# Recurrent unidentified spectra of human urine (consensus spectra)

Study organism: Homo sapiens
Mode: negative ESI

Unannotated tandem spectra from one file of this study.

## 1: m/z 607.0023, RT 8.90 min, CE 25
187.0070 100
397.0036 25

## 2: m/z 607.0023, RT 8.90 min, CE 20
187.0070 91
397.0036 100

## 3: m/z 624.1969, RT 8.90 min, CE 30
107.0501 3
187.0070 100

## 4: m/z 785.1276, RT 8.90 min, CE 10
370.0770 100
371.0803 9
392.0591 6
785.1270 38

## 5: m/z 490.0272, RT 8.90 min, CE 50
59.0125 3
71.0125 3
85.0282 8
93.0333 19
95.0125 2
96.9588 42
100.0027 2
113.0231 6
137.0232 8
150.0548 100
151.0582 6
194.0448 47
195.0482 3
198.0162 4
216.0267 15

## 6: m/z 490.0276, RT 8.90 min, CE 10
96.9593 3
113.0235 1
175.0240 3
193.0345 1
313.0560 2
313.9949 3
370.0775 20
371.0811 2
392.0597 9
393.0625 1
422.9887 2
453.0000 2
454.0020 1
490.0269 100

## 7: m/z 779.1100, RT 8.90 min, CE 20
194.0442 5
292.0125 9
304.0125 10
305.9918 5
366.0129 4
370.0766 15
408.0248 26
409.0297 3
426.0342 3
427.0446 100
428.0479 12
464.0132 3
584.0557 6
603.0770 69
604.0803 12
779.1094 10

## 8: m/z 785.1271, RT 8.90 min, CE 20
113.0225 3
175.0230 3
194.0441 31
370.0765 100
371.0799 10
392.0586 15

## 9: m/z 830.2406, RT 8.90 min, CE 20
187.0070 100
397.0035 4

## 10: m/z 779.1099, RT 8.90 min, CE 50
93.0326 5
150.0541 23
194.0441 10
206.0117 6
215.0121 5
221.0115 3
231.9905 3
234.0068 3
248.0225 3
250.0018 100
251.0053 6
282.0433 5
286.0019 9
287.9812 5
289.0127 7
292.0124 6
300.0539 3
304.0124 10
305.9917 7
307.0233 19
310.0384 5
321.0542 13
337.0492 3
339.0648 5
365.0441 15
383.0548 3
409.0340 2
427.0446 3

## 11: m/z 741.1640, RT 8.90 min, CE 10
370.0773 100
371.0806 10

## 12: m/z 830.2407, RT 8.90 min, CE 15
187.0070 100
397.0036 3

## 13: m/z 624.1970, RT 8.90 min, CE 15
187.0070 100

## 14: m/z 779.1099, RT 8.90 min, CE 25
194.0442 9
292.0125 12
304.0125 14
305.9918 8
348.0024 4
366.0131 3
370.0766 6
390.0131 2
408.0239 19
409.0317 4
427.0446 100
428.0479 12
603.0771 15
604.0802 3

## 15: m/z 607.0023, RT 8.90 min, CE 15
187.0070 23
397.0036 100

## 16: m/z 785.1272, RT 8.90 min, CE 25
113.0225 10
150.0542 3
175.0230 6
194.0441 100
195.0476 6
216.0261 8
370.0765 78
371.0799 8
392.0586 21
393.0621 2
413.9939 3
433.0481 2

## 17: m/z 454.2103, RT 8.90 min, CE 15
187.0070 2
244.9660 1
375.0898 1
397.0036 1
454.2085 100

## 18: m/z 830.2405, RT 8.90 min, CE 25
187.0070 100
460.0403 2

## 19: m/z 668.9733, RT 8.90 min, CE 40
79.9572 3
107.0501 7
187.0070 100
242.9646 3
270.9597 14
299.0604 36
333.0118 19
361.1124 4
379.0173 18
412.9679 3
441.0693 8

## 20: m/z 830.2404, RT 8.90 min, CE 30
107.0500 3
187.0070 100

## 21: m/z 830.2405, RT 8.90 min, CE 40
79.9572 5
107.0501 13
187.0070 100
380.0830 3

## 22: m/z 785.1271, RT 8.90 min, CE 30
113.0225 10
150.0542 9
175.0230 3
194.0441 100
195.0476 5
216.0261 15
370.0765 21
371.0801 2
392.0587 10

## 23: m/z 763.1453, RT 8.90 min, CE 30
113.0226 3
150.0543 4
175.0231 2
194.0443 13
216.0263 100
217.0298 6
392.0589 66
393.0623 7

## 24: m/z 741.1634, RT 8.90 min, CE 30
113.0226 10
150.0543 8
175.0231 3
194.0442 100
195.0477 6
370.0768 22
371.0801 2

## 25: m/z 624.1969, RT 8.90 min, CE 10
187.0070 100
266.9641 4
375.0217 2

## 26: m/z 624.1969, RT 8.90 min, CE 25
187.0070 100

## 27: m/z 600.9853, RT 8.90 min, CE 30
187.0070 81
333.0118 49
361.1124 8
412.9686 43
441.0693 100
521.0262 30

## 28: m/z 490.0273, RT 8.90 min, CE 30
85.0283 3
96.9589 27
113.0233 15
137.0233 6
150.0549 8
175.0238 4
194.0449 100
195.0483 7
216.0269 15
313.9959 2
370.0773 18
371.0805 2
392.0593 8

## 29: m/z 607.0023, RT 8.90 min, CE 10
187.0070 13
397.0035 100
606.9999 5

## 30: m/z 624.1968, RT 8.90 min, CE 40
79.9572 5
107.0501 12
187.0070 100
